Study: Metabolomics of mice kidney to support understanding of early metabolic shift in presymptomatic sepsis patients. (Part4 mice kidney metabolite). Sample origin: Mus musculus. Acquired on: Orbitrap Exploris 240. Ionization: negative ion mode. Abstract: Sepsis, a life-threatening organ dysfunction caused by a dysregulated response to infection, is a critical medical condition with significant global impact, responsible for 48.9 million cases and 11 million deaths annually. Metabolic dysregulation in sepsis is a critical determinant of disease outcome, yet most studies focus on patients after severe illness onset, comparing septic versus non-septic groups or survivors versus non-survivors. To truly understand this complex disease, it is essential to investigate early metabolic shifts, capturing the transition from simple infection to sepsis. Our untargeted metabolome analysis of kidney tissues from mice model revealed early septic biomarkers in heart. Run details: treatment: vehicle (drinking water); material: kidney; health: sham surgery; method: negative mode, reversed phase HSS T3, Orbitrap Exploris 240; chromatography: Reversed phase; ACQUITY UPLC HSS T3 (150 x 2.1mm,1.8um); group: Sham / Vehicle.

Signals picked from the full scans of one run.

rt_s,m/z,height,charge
61,314.900,2.4e5,-
61,320.886,1.9e5,-
61,516.898,1.8e5,1
61,178.949,1.7e5,-
61,532.874,1.4e5,1
61,316.898,1.4e5,-
61,289.949,1.4e5,1
61,434.867,1.4e5,1
61,340.946,1.3e5,1
61,387.940,1.3e5,-
61,244.964,1.3e5,-
61,274.879,1.3e5,-
61,325.881,1.2e5,-
61,388.937,1.2e5,-
61,276.876,1.2e5,1
61,154.933,1.1e5,-
61,284.908,1.1e5,-
61,102.989,1.0e5,-
61,262.930,1.0e5,-
61,303.913,8.6e4,-
61,548.850,8.4e4,1
61,145.941,8.3e4,-
61,327.877,8.1e4,-
61,307.907,7.5e4,-
61,260.919,6.9e4,-
61,308.867,6.8e4,-
61,264.927,6.5e4,-
62,302.874,3.3e5,1
62,294.880,1.6e5,1
62,110.943,1.1e5,-
62,144.904,9.8e4,-
63,114.989,4.2e5,-
63,178.865,8.1e4,-
63,180.862,8.1e4,-
63,625.186,3.2e5,-
63,129.936,2.5e5,-
63,173.926,1.1e5,-
64,161.093,2.4e5,-
64,259.022,9.9e4,-
64,98.907,9.5e4,-
65,226.966,1.6e5,-
65,242.944,1.1e5,-
65,394.891,8.4e4,-
65,323.146,6.7e4,-
65,198.918,5.4e5,-
65,176.936,4.2e5,-
65,145.098,3.5e5,-
65,284.916,3.1e5,-
65,344.853,2.9e5,-
65,130.958,2.5e5,-
65,146.946,2.1e5,-
65,328.880,1.3e5,-
65,98.974,1.1e5,-
65,258.916,1.1e5,-
66,194.946,2.6e5,-
67,156.925,4.1e5,-
67,132.946,4.1e5,-
67,260.998,3.8e5,-
67,258.038,1.3e5,-
67,136.918,1.2e5,-
67,166.833,5.5e5,-
67,163.847,3.8e5,-
67,203.799,3.8e5,-
67,250.994,3.4e5,-
67,125.873,2.9e5,-
67,120.012,2.9e5,-
67,241.012,2.0e5,-
67,138.860,1.6e5,-
67,172.023,1.5e5,-
67,201.071,1.4e5,-
68,136.863,5.1e5,-
68,183.963,5.1e5,-
68,191.995,3.8e5,-
68,96.960,3.5e5,-
68,221.984,3.2e5,-
68,79.957,2.9e5,-
68,209.834,2.9e5,-
68,161.850,2.8e5,-
68,307.151,2.7e5,-
68,127.870,1.7e5,-
68,203.087,1.6e5,-
68,203.074,1.2e5,-
68,165.844,1.1e5,-
68,327.010,8.2e4,-
69,101.024,4.7e5,-
69,72.993,4.6e5,-
69,257.982,4.1e5,-
69,157.014,3.6e5,-
69,88.040,3.1e5,-
69,291.049,2.5e5,-
69,85.030,1.8e5,-
69,149.045,1.6e5,-
69,115.004,1.4e5,-
69,472.014,1.1e5,-
69,257.819,8.6e4,-
69,275.821,5.2e5,-
69,133.014,4.6e5,-
69,387.078,4.4e5,-
69,178.815,3.9e5,-
69,163.025,3.1e5,-
